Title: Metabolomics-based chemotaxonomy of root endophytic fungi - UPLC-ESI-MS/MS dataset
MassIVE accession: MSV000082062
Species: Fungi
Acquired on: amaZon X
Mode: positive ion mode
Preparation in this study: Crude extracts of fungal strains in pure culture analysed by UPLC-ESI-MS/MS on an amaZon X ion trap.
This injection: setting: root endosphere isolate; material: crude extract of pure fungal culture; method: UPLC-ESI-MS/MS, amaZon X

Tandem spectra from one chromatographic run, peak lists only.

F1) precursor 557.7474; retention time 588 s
Abundant: 503.3387, 521.4016, 539.3830. Less abundant: 215.0376, 230.1155, 243.0535, 245.0530, 257.2654, 265.1066, 271.1576, 283.1890, 289.1181, 293.1584, 299.1749, 317.2249, 363.3969, 378.2757, 383.2623, 385.3409, 387.3035, 395.3344, 401.3208, 402.3392, 415.3279, 419.2665, 422.1469, 423.3205, 428.4906, 429.2220, 457.5324, 465.2955, 493.2667, 522.5198, 538.1288, 540.4662. Low abundance: 227.2435.

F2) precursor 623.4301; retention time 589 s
Abundant: 293.1956, 606.2894. Less abundant: 247.8350, 275.1855, 316.1156, 335.1507, 337.1759, 369.1084, 405.2374, 423.2226, 424.1922, 456.3084, 495.1795, 523.0030, 545.8354, 551.1073, 569.1899, 587.0776, 604.1935. Low abundance: 215.1160, 238.0843, 283.3342, 295.0140, 336.1784, 347.1585, 366.1089, 410.0533, 441.1786, 479.3390, 487.3471, 559.2937, 575.7541, 588.1318, 590.1843, 605.1705, 607.3260.

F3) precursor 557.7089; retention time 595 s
Abundant: 279.2234. Less abundant: 243.2052, 261.2164, 280.2116, 403.3532, 521.3683, 522.3817, 539.3611, 540.3901. Low abundance: 219.2044, 305.2717, 377.2819, 404.3342, 405.3345, 409.3146, 429.3235, 443.3508, 503.3446, 511.3768.

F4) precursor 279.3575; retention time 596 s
Abundant: 243.1633, 261.1678. Less abundant: 121.1056, 131.0985, 135.1123, 149.0934, 151.1303, 153.1015, 159.1155, 161.1054, 163.1132, 165.1024, 167.0854, 173.0918, 177.1207, 179.1248, 181.0784, 195.1319, 219.2450, 244.1858, 262.2182. Low abundance: 107.1362, 109.1126, 119.0921, 123.1159, 133.1642, 137.1116, 145.0441, 147.1105, 175.1244, 187.1291, 191.0870, 209.1171, 215.1636, 223.1472, 233.1433.

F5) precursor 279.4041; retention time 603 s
Abundant: 149.1341, 161.1150, 175.1363, 241.1578, 243.1827, 259.1484. Less abundant: 107.1101, 109.1380, 119.1065, 123.1195, 131.1011, 133.0968, 135.1395, 147.0928, 159.1430, 163.1502, 167.0901, 171.1216, 173.1186, 177.1031, 181.1025, 185.0408, 189.1364, 195.1277, 199.0786, 203.0900, 207.0802, 209.1396, 217.1420, 219.1994, 221.1335, 231.1413, 235.1252, 242.1721, 260.1567, 261.1566.

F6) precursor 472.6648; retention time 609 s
Abundant: 216.0985. Less abundant: 198.0961, 454.3473, 455.3663. Low abundance: 169.0888, 199.1425, 217.1139, 282.2946, 300.2974, 436.3455.

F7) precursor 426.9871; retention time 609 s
Abundant: 407.2299. Less abundant: 149.1381, 265.1109, 267.1232, 271.1451, 283.1427, 285.1091, 295.1750, 325.0924, 339.1776, 408.2130, 409.2008. Low abundance: 143.0670, 145.0029, 171.1092, 173.0694, 191.0840, 199.1056, 244.1143, 247.0505, 268.0682, 269.1164, 278.8033, 284.0486, 294.1759, 303.1346, 311.2219, 313.1543, 317.1872, 321.2704, 326.2185, 327.2624, 353.2950, 369.3155, 381.2172, 389.2436.

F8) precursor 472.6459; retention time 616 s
Abundant: 216.1300, 454.3000. Less abundant: 198.1748, 453.2809, 455.3069. Low abundance: 199.0986, 217.1483, 282.1816, 300.2322, 337.0465, 359.1498, 389.1234, 394.2550, 407.3138, 412.1978, 422.1569, 437.0524, 456.1322.

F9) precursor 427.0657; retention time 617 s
Abundant: 407.2457. Less abundant: 243.1127, 267.1295, 269.1292, 283.0990, 285.1100, 307.1110, 322.3173, 325.1520, 337.2784, 339.1649, 389.1937, 395.2167, 408.2468, 409.1687, 410.2088. Low abundance: 149.1028, 163.1302, 191.0705, 211.0728, 217.1114, 227.1219, 245.0987, 271.1055, 281.1378, 284.1646, 295.2124, 299.2307, 301.0717, 305.2009, 309.2311, 319.1019, 326.1501, 327.2032, 379.2237, 397.2175.

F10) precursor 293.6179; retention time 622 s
Abundant: 137.0677, 275.1434. Less abundant: 109.1169, 165.0987, 239.1419, 257.0881, 276.2122. Low abundance: 107.1029, 119.1595, 121.1282, 135.0683, 137.9824, 147.1010, 155.0200, 159.1126, 163.0939, 166.0681, 169.0720, 173.1081, 183.0623, 187.0417, 191.1064, 205.1374, 215.0846, 229.1342, 240.1529, 277.1680.

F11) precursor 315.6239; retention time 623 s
Abundant: 201.8972, 210.0529, 279.1851, 297.1841, 298.2508. Less abundant: 120.1131, 236.9282, 240.2695, 254.1456, 257.1168, 273.1463, 278.8332, 280.1783, 296.9280. Low abundance: 117.0516, 144.9590, 217.0804.

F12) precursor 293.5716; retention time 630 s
Abundant: 137.0833, 275.1646. Less abundant: 109.0723, 138.0498, 165.0998, 173.0730, 239.1798, 257.1555, 276.1703, 277.1697. Low abundance: 105.0763, 106.9571, 121.0839, 131.0381, 135.1157, 139.0173, 147.1082, 149.1432, 154.9753, 157.1658, 159.1544, 161.1210, 163.1675, 166.1529, 171.0846, 174.0658, 175.1483, 183.1042, 191.1040, 215.0219, 215.2130, 230.0311, 233.1165, 240.1209, 241.1781, 258.1040.
